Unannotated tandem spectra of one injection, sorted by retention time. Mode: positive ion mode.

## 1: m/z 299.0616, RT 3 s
{"masses": [68.8958, 77.9890, 91.0577, 96.8974, 175.2057, 220.2127, 220.2368, 268.9972, 283.0302, 285.0288, 299.0612],
 "heights": [148, 163, 237, 153, 135, 266, 462, 286, 261, 1000, 834]}

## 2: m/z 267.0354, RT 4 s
{"masses": [73.0475, 84.0684, 91.0578, 106.9033, 221.9773, 222.8537, 222.8740, 229.0012, 252.9831, 265.0198, 267.0326],
 "heights": [1000, 81, 962, 102, 79, 88, 166, 353, 189, 210, 212]}

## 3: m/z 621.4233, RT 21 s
{"masses": [65.8853, 74.0971, 77.9893, 81.9463, 147.1853, 152.0774, 183.1622, 185.1591, 303.3242, 303.3622],
 "heights": [40, 1000, 35, 34, 104, 42, 542, 131, 135, 39]}

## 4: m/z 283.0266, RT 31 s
{"masses": [172.9793, 186.0615, 187.0628, 190.9889, 191.9895, 200.9733, 218.9839, 219.9848, 232.0152, 242.0003, 259.9657, 260.0105],
 "heights": [26, 55, 54, 116, 49, 80, 1000, 212, 152, 28, 47, 142]}

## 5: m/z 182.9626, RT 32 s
{"masses": [86.9932, 98.9782, 105.0037, 113.9640, 116.9886, 126.9729, 131.9745, 134.9990, 144.9833, 153.0095, 160.0819, 162.9938, 172.9782],
 "heights": [27, 72, 24, 45, 191, 34, 21, 576, 125, 348, 31, 1000, 97]}

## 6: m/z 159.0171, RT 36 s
{"masses": [58.9541, 99.9803, 117.9907, 136.0012, 141.0060, 154.0119, 159.0169],
 "heights": [117, 205, 737, 1000, 27, 146, 50]}

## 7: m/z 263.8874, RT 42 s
{"masses": [64.0165, 80.9483, 82.9453, 117.1568, 119.0304, 146.0295, 147.0313, 148.9667, 177.0677, 258.8792],
 "heights": [1000, 139, 58, 30, 28, 44, 36, 28, 29, 41]}

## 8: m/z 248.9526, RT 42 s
{"masses": [68.9830, 80.9485, 82.9454, 86.9932, 88.9908, 96.9223, 100.0246, 105.0038, 110.0089, 112.0065, 128.0195, 129.0206, 130.0168, 146.0298, 148.0273, 184.9099, 202.9206, 211.9534, 220.9312, 225.9366, 238.9420, 243.9475],
 "heights": [50, 49, 52, 60, 45, 176, 47, 34, 84, 48, 533, 46, 301, 138, 72, 53, 1000, 98, 720, 414, 74, 197]}

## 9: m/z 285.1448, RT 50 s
{"masses": [74.0969, 164.9206, 190.9880, 197.0920, 220.9055, 220.9303, 225.1232, 226.1433, 239.1022, 267.1358, 267.1711, 270.1214, 285.1470],
 "heights": [34, 1000, 28, 28, 30, 28, 30, 53, 37, 37, 20, 42, 501]}

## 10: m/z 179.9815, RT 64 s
{"masses": [79.0546, 82.0143, 100.0248, 118.0352, 120.0803, 122.0964, 124.0393, 124.0489, 124.0755, 134.0595, 134.0963, 136.0752, 138.0549, 148.0401, 148.0761, 152.0707, 152.1069, 162.0545, 162.0913, 162.1277, 174.9754, 179.9812],
 "heights": [29, 286, 1000, 485, 53, 33, 22, 22, 25, 37, 161, 24, 43, 33, 132, 41, 34, 31, 152, 216, 33, 280]}

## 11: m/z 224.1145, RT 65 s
{"masses": [110.0967, 128.0190, 136.0752, 150.0911, 152.0704, 155.9748, 156.9820, 159.9456, 162.0911, 164.1071, 177.9559, 178.0861, 178.1048, 200.9233, 200.9723, 206.0806, 206.1175, 206.1535, 209.0679, 209.0908, 218.9339, 224.1106],
 "heights": [60, 49, 25, 34, 35, 134, 40, 25, 41, 25, 83, 50, 39, 77, 79, 87, 33, 34, 25, 727, 46, 1000]}

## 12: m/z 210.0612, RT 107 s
{"masses": [100.0762, 119.0857, 143.0555, 150.0914, 151.1120, 161.0661, 164.1071, 166.0717, 169.0347, 178.0861, 184.0820, 187.0452, 192.1017, 205.0558, 210.0593],
 "heights": [31, 44, 120, 36, 37, 155, 47, 78, 54, 73, 129, 544, 86, 1000, 137]}

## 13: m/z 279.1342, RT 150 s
{"masses": [69.0339, 83.0493, 105.0700, 124.0755, 131.0855, 145.1007, 152.0707, 159.0803, 161.0958, 163.0754, 173.0965, 176.1062, 187.0752, 189.0902, 191.0697, 205.0860, 233.0815, 233.1287, 234.1115, 247.1433, 261.1200, 279.1330],
 "heights": [101, 139, 104, 139, 120, 173, 125, 109, 124, 103, 150, 161, 125, 118, 144, 102, 127, 233, 150, 266, 233, 1000]}

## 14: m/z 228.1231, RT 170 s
{"masses": [55.0550, 56.0501, 74.0969, 79.0546, 82.0657, 83.0497, 84.0812, 86.0606, 100.0761, 100.1124, 101.0602, 110.0603, 111.0444, 112.0760, 128.0708, 150.0914, 168.1021, 178.0864, 182.1177, 200.1279, 210.1124, 218.0623],
 "heights": [251, 238, 158, 175, 690, 314, 166, 991, 1000, 164, 667, 238, 524, 748, 151, 777, 144, 507, 558, 173, 817, 285]}

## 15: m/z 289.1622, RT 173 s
{"masses": [74.0971, 105.0699, 131.0851, 143.0852, 145.1012, 155.0857, 157.1011, 159.0805, 169.1006, 171.1163, 173.0956, 187.1116, 197.0965, 199.0745, 201.0902, 215.1060, 219.2154, 229.0861, 243.1024, 271.1048, 271.1440, 289.1592],
 "heights": [55, 54, 71, 88, 54, 54, 68, 64, 78, 68, 78, 68, 122, 67, 110, 95, 116, 74, 121, 63, 63, 1000]}

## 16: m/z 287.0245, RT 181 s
{"masses": [95.0859, 145.1010, 157.9899, 171.1164, 175.9561, 185.0961, 193.9667, 197.0963, 199.0747, 202.0083, 213.0909, 213.1276, 216.9829, 220.0179, 241.1229, 245.9980, 264.0086, 282.0193, 287.0247],
 "heights": [52, 21, 49, 21, 557, 24, 385, 24, 22, 26, 21, 26, 20, 25, 32, 42, 1000, 187, 34]}

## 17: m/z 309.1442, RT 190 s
{"masses": [119.0859, 133.1009, 145.1013, 147.0808, 147.1168, 161.0962, 173.0960, 175.0752, 175.1117, 189.0908, 201.0910, 203.1056, 217.0847, 217.1217, 218.1172, 245.0802, 245.1157, 246.1121, 263.1368, 291.1317, 292.1171, 309.1413],
 "heights": [283, 237, 259, 230, 242, 244, 294, 301, 333, 331, 275, 323, 331, 232, 456, 250, 277, 528, 408, 424, 401, 1000]}

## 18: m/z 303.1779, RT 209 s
{"masses": [74.0971, 104.0708, 105.0702, 143.0856, 145.1010, 155.0854, 157.1016, 169.1009, 171.1165, 173.0963, 183.1168, 185.0959, 185.1331, 187.1124, 197.0968, 211.1118, 215.1074, 229.1231, 239.1071, 257.1177, 285.1158, 303.1755],
 "heights": [142, 178, 111, 129, 120, 112, 179, 131, 153, 151, 134, 137, 117, 124, 122, 197, 159, 201, 136, 257, 113, 1000]}

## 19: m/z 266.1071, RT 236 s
{"masses": [81.0702, 84.0449, 119.0857, 127.0499, 162.0914, 176.1067, 178.1226, 182.0496, 194.0506, 202.0874, 205.0543, 206.0827, 217.2724, 220.0984, 220.1335, 230.0821, 231.0699, 234.0761, 234.1104, 248.0936, 248.1282, 266.1039],
 "heights": [40, 35, 36, 39, 40, 43, 49, 1000, 34, 48, 34, 66, 48, 103, 77, 45, 45, 61, 140, 328, 92, 802]}

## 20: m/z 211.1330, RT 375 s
{"masses": [69.0706, 71.0500, 81.0707, 95.0859, 105.0702, 107.0862, 109.0653, 111.0445, 119.0860, 123.0808, 123.1171, 125.0965, 133.1011, 147.1171, 151.1119, 153.0912, 155.0854, 165.1276, 169.1013, 183.1163, 193.1220, 211.1301],
 "heights": [156, 169, 165, 132, 120, 147, 103, 188, 188, 1000, 189, 154, 98, 207, 635, 827, 111, 185, 122, 141, 152, 806]}

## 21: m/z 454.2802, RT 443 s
{"masses": [57.0705, 62.2196, 74.0970, 218.4068, 228.3619, 303.3226],
 "heights": [106, 22, 1000, 108, 21, 20]}

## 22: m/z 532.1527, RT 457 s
{"masses": [57.0706, 67.0307, 74.0971, 120.1536, 165.0709, 167.8547, 193.1732, 217.9075, 303.3150, 336.0423, 400.9841, 401.7546, 402.9638, 417.0102, 418.9953, 532.1513],
 "heights": [84, 23, 1000, 23, 25, 24, 28, 183, 32, 29, 132, 23, 222, 29, 547, 410]}

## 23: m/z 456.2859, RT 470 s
{"masses": [57.0705, 74.0971, 181.0648, 219.8477, 238.1226, 266.1174],
 "heights": [38, 416, 1000, 32, 257, 301]}

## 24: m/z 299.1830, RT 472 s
{"masses": [93.0702, 131.0855, 149.9406, 157.1019, 159.1169, 169.1014, 171.1173, 183.1165, 195.1163, 197.0965, 197.1328, 211.1119, 211.1491, 219.0862, 219.1116, 225.0917, 225.1266, 229.1249, 239.1432, 253.1579, 281.1530, 299.1846],
 "heights": [72, 55, 133, 57, 65, 89, 64, 63, 62, 64, 86, 68, 65, 68, 94, 53, 66, 56, 88, 110, 70, 1000]}

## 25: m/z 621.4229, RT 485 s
{"masses": [57.0705, 74.0971, 75.1005, 78.8909, 147.1859, 183.1628, 185.1593, 371.3135, 496.2108],
 "heights": [46, 1000, 53, 47, 96, 477, 97, 48, 42]}

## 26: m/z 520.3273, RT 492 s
{"masses": [57.0705, 74.0971, 263.1235, 303.3130, 303.3454, 371.8757],
 "heights": [72, 1000, 27, 33, 35, 31]}

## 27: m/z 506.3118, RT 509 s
{"masses": [57.0706, 74.0971, 106.8603, 131.0889],
 "heights": [129, 1000, 36, 31]}

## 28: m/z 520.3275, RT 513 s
{"masses": [57.0707, 74.0970, 218.1123, 252.3028, 288.1566, 303.3385],
 "heights": [105, 1000, 217, 27, 29, 38]}

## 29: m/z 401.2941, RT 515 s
{"masses": [57.0706, 74.0971, 75.1006, 79.0547, 93.0705, 133.1015, 144.8961, 155.0871, 159.1175, 182.1455, 183.1622, 249.8907, 287.2717, 303.3309, 331.7005],
 "heights": [43, 1000, 41, 27, 44, 27, 30, 32, 34, 27, 102, 29, 26, 30, 25]}

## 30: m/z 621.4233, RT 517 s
{"masses": [57.0705, 68.0767, 74.0971, 147.1860, 176.1607, 183.1623, 185.1598, 407.6918, 413.9268, 555.8000],
 "heights": [41, 31, 1000, 86, 32, 333, 104, 36, 41, 36]}

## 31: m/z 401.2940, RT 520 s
{"masses": [57.0706, 74.0970, 95.0858, 135.0815, 145.1022, 171.1166, 183.1622],
 "heights": [68, 1000, 29, 29, 36, 33, 107]}

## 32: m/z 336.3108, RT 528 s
{"masses": [57.0704, 58.9553, 74.0971, 168.0878, 303.3167],
 "heights": [156, 63, 1000, 84, 83]}

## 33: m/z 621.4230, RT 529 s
{"masses": [57.0707, 74.0970, 97.8844, 101.8645, 147.1852, 183.1625, 185.1597, 219.8392, 303.3395, 330.0715, 484.6942],
 "heights": [51, 1000, 46, 42, 92, 467, 86, 221, 60, 50, 48]}

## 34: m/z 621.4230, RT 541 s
{"masses": [70.0501, 74.0971, 95.0495, 147.1857, 183.1622, 185.1596, 219.9466, 533.9845],
 "heights": [35, 1000, 41, 88, 425, 100, 173, 40]}

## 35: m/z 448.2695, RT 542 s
{"masses": [57.0705, 74.0970, 175.9228, 181.1219],
 "heights": [113, 1000, 35, 41]}

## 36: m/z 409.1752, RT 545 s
{"masses": [57.0706, 74.0971, 111.1344, 123.0797, 143.0867, 217.7592, 244.1052, 303.3508, 409.1747],
 "heights": [18, 127, 18, 24, 23, 134, 17, 24, 1000]}

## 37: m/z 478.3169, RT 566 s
{"masses": [57.0705, 59.7257, 63.4525, 70.6603, 74.0970, 77.5690, 127.0177, 127.2038, 219.6215],
 "heights": [104, 30, 26, 26, 1000, 28, 27, 25, 117]}

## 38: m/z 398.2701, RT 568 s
{"masses": [57.0707, 74.0971, 129.9854, 138.9265, 144.0824, 147.0794, 229.0799, 304.2610, 334.2715, 398.2724],
 "heights": [83, 1000, 47, 65, 58, 57, 61, 176, 257, 112]}

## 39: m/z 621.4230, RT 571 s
{"masses": [74.0971, 79.0772, 104.1244, 147.1860, 183.1624, 185.1597, 223.1549, 300.7141, 384.9573],
 "heights": [1000, 29, 42, 58, 484, 114, 33, 33, 35]}

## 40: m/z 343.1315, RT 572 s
{"masses": [57.0705, 69.0703, 74.0968, 88.0666, 95.0163, 95.0864, 119.0862, 121.0647, 157.1017, 171.1164, 195.1180, 209.0965, 303.3439, 325.1811, 343.1306],
 "heights": [92, 67, 122, 54, 104, 69, 80, 114, 79, 107, 64, 69, 79, 84, 1000]}

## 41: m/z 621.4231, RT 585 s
{"masses": [57.0708, 70.9113, 74.0971, 147.1858, 174.8430, 178.8979, 183.1624, 185.1597, 519.8151, 621.4196],
 "heights": [56, 31, 1000, 97, 36, 33, 540, 128, 39, 85]}

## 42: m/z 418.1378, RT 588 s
{"masses": [57.0706, 70.0281, 74.0971, 80.9485, 94.9687, 104.8660, 198.1676, 218.7805, 218.8065, 282.1211, 303.3368, 310.0952, 380.8490],
 "heights": [134, 57, 1000, 70, 54, 58, 53, 199, 101, 65, 85, 68, 58]}

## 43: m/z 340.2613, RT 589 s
{"masses": [57.0706, 74.0971, 81.0700, 98.9847, 155.0467, 170.9589, 211.1087, 222.9216],
 "heights": [117, 1000, 20, 359, 56, 22, 28, 22]}

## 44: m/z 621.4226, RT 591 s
{"masses": [57.0707, 66.0568, 74.0971, 147.1849, 183.1624, 183.9199, 185.1589, 195.9093, 200.1586, 221.7438, 221.7652, 403.6901, 621.4188],
 "heights": [37, 36, 1000, 83, 555, 38, 124, 44, 42, 47, 81, 36, 509]}

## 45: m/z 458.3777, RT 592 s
{"masses": [55.9084, 57.0704, 74.0971],
 "heights": [25, 105, 1000]}

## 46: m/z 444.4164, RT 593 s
{"masses": [57.0706, 74.0970, 77.9663, 80.9484, 82.9455, 130.9404, 170.1538, 198.1490, 222.1925, 222.2134, 304.1494, 310.0978, 354.6813, 375.1682, 398.1848],
 "heights": [116, 1000, 47, 64, 54, 51, 61, 168, 76, 102, 60, 57, 56, 166, 138]}

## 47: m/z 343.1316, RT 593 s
{"masses": [57.0705, 69.0337, 74.0966, 81.0703, 91.0584, 95.0858, 105.0704, 107.0858, 117.0692, 119.0858, 131.0855, 157.0996, 173.0963, 181.1004, 195.0805, 196.0461, 249.1273, 255.1027, 283.1699, 299.2022, 325.0582, 343.1309],
 "heights": [41, 41, 38, 75, 39, 66, 41, 49, 35, 50, 56, 41, 34, 48, 83, 32, 51, 50, 60, 39, 46, 1000]}

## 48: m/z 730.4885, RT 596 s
{"masses": [61.9354, 74.0971, 147.1856, 183.1623, 185.1592, 192.9310, 292.2282, 294.2210, 379.1875, 518.4099],
 "heights": [27, 1000, 141, 704, 117, 29, 57, 34, 31, 33]}

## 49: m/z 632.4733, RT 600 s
{"masses": [57.0707, 74.0970, 97.0450, 98.9020, 150.0263, 220.2731, 303.3242],
 "heights": [118, 1000, 37, 35, 36, 121, 41]}

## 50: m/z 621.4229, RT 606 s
{"masses": [74.0971, 147.1855, 173.0533, 183.1623, 185.1590, 214.7771, 260.7575, 303.3298],
 "heights": [1000, 95, 32, 485, 140, 32, 30, 30]}

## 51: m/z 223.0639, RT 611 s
{"masses": [57.0708, 67.0552, 69.0704, 71.0864, 79.9275, 81.0706, 83.0861, 93.0703, 95.0858, 107.0861, 109.1014, 121.1012, 123.0807, 125.0595, 125.0966, 153.0903, 167.1069, 195.1162, 200.1044, 205.1588, 208.1227, 223.0633],
 "heights": [633, 424, 794, 392, 391, 540, 599, 474, 648, 1000, 631, 970, 744, 443, 435, 445, 403, 379, 412, 496, 374, 928]}

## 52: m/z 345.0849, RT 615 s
{"masses": [72.0164, 97.0857, 111.9277, 145.1004, 209.0942, 218.0687, 223.1121, 223.1458, 237.1266, 251.1418, 265.1576, 303.3280, 330.0592, 345.0855],
 "heights": [39, 38, 47, 39, 48, 263, 45, 43, 88, 57, 145, 60, 42, 1000]}

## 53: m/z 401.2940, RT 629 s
{"masses": [57.0703, 74.0970, 80.9485, 147.1854, 183.1625, 218.0892, 218.1147, 303.3383, 343.1297],
 "heights": [33, 1000, 32, 26, 125, 37, 84, 32, 62]}

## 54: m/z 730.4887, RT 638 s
{"masses": [57.0707, 74.0971, 80.9482, 147.1859, 183.1624, 185.1595, 292.2282, 303.3347, 401.2922, 403.2917],
 "heights": [25, 1000, 32, 135, 893, 181, 49, 23, 25, 27]}

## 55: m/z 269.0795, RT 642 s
{"masses": [57.0707, 69.0708, 80.9484, 81.0707, 82.9454, 83.0856, 106.8846, 117.9905, 135.1169, 136.0020, 142.9386, 185.0972, 213.1277, 269.0800],
 "heights": [74, 64, 167, 44, 77, 44, 36, 59, 60, 48, 1000, 44, 50, 399]}

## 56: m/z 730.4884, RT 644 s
{"masses": [57.0706, 74.0971, 80.9484, 147.1858, 183.1623, 185.1593, 217.1647, 292.2281, 294.2265, 303.3399, 642.1820],
 "heights": [23, 1000, 21, 140, 863, 156, 121, 53, 30, 27, 21]}

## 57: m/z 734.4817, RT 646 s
{"masses": [74.0971, 79.0283, 91.9346, 144.9826, 147.1852, 183.1623, 184.0731, 185.1591, 205.2239, 222.1199],
 "heights": [1000, 30, 28, 27, 129, 383, 73, 358, 29, 100]}

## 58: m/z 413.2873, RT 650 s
{"masses": [68.0802, 74.0972, 173.0785, 249.9104, 303.3311],
 "heights": [517, 587, 933, 669, 1000]}

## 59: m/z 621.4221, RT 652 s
{"masses": [74.0971, 147.1857, 183.1623, 185.1593, 322.2589, 340.2248, 340.2693, 358.2358, 381.2512],
 "heights": [1000, 108, 535, 144, 107, 68, 205, 296, 39]}

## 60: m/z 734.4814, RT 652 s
{"masses": [74.0971, 75.1003, 147.1857, 183.1624, 184.1658, 185.1593, 186.1630, 221.1073, 292.2285, 294.2253],
 "heights": [1000, 25, 137, 511, 38, 466, 23, 37, 20, 51]}

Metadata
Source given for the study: environmental samples
Mass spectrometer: Q Exactive
Sample: setting: shipboard incubation experiment; material: seawater dissolved organic matter (PPL extract); method: LC-MS/MS positive mode, Q Exactive
Project: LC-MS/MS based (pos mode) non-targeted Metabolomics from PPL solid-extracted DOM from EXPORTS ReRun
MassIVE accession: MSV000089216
